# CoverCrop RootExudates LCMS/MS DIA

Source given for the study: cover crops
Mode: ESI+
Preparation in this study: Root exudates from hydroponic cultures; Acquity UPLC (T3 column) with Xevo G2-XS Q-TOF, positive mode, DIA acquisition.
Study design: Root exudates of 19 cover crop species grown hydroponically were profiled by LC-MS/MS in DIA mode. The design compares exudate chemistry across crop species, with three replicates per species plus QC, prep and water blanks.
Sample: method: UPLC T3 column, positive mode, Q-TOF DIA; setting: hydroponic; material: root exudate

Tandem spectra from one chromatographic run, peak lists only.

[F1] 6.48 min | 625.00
strong (>30%): 493.1684 182.1178 303.2050 265.1079 207.0659 149.0239
medium (5-30%): 100.0400 569.1273 571.1793 494.1721 229.0551 461.1432 304.2068 329.1365 230.1184 455.2253 148.0398 521.3306 189.0564 367.1152 183.1200 530.2669

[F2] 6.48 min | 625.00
strong (>30%): 493.1688 265.1078 207.0659 569.1276 182.1180 149.0238 303.2047
medium (5-30%): 571.1783 461.1430 229.0536 455.2260 100.0398 329.1370 494.1721 367.1150 570.1299 521.3298 189.0556 279.0960 304.2064 413.1234 572.1836

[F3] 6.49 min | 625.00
strong (>30%): 493.1689 265.1079 207.0658 455.2258 461.1430 149.0237 569.1273 329.1367 182.1181 229.0527
medium (5-30%): 303.2047 571.1779 494.1726 367.1156 100.0396 456.2303 570.1309 189.0558 462.1458 266.1111 521.3307 279.0956

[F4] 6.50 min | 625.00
strong (>30%): 455.2257 461.1425 265.1078 207.0659 493.1688 149.0237 329.1368 569.1273
medium (5-30%): 229.0515 456.2293 462.1464 189.0553 494.1727 571.1791 377.2410 341.0662 367.1155 439.1001 182.1176 266.1108 121.0290 521.3309

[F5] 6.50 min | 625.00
strong (>30%): 461.1428 455.2256 265.1078 149.0239 207.0657 329.1366 493.1685
medium (5-30%): 569.1276 462.1462 439.1000 456.2288 341.0663 229.0510 189.0556 193.0501 266.1104 121.0292 377.2415 289.1891 105.0339 521.3310 91.0547

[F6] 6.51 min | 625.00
strong (>30%): 461.1425 265.1078 149.0237 455.2257 207.0658 329.1367
medium (5-30%): 462.1459 493.1689 341.0663 439.1001 193.0501 289.1892 189.0551 229.0511 456.2300 121.0288 266.1108 569.1264 105.0337 541.1692 330.1404 313.1056

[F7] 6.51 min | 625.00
strong (>30%): 461.1425 265.1078 149.0237 207.0658 329.1367 455.2255
medium (5-30%): 462.1462 439.1005 341.0659 289.1895 193.0501 189.0551 229.0512 541.1688 121.0289 493.1689 266.1116 313.1058 105.0340 456.2288 330.1409 521.3304

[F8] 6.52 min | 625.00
strong (>30%): 461.1423 265.1077 149.0235 207.0657 329.1368
medium (5-30%): 462.1458 289.1892 541.1688 455.2254 439.1003 341.0660 229.0499 189.0550 313.1050 121.0289 193.0505 266.1112 105.0338 453.1159 91.0549 330.1397 521.3286

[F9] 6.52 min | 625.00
strong (>30%): 461.1427 265.1080 149.0237 207.0658
medium (5-30%): 329.1369 541.1693 229.0493 462.1465 289.1895 453.1165 313.1056 189.0556 439.1010 341.0666 266.1110 121.0289 105.0343 455.2266 193.0500 208.0695 91.0549 542.1729

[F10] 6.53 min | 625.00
strong (>30%): 461.1428 265.1078 207.0658 149.0237 229.0487
medium (5-30%): 453.1165 541.1690 462.1462 329.1373 289.1893 313.1054 266.1117 189.0557 121.0289 208.0695 105.0340 542.1728 454.1203
weak (<5%): 91.0548 341.0664 416.2053 277.0715

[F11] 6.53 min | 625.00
strong (>30%): 461.1427 265.1079 207.0659 149.0238 453.1166 229.0485
medium (5-30%): 462.1460 541.1693 266.1115 329.1374 189.0556 454.1197 208.0692 313.1056 121.0291 277.0714 421.1537 289.1893 542.1727
weak (<5%): 171.0061 105.0339 150.0275

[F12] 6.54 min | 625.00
strong (>30%): 461.1420 207.0657 265.1075 149.0236 453.1159 229.0478
medium (5-30%): 462.1454 541.1685 266.1109 189.0553 454.1192 208.0690 277.0714 421.1516 121.0288
weak (<5%): 150.0268 171.0052 230.0512 313.1057 463.1475 373.2199 247.0969
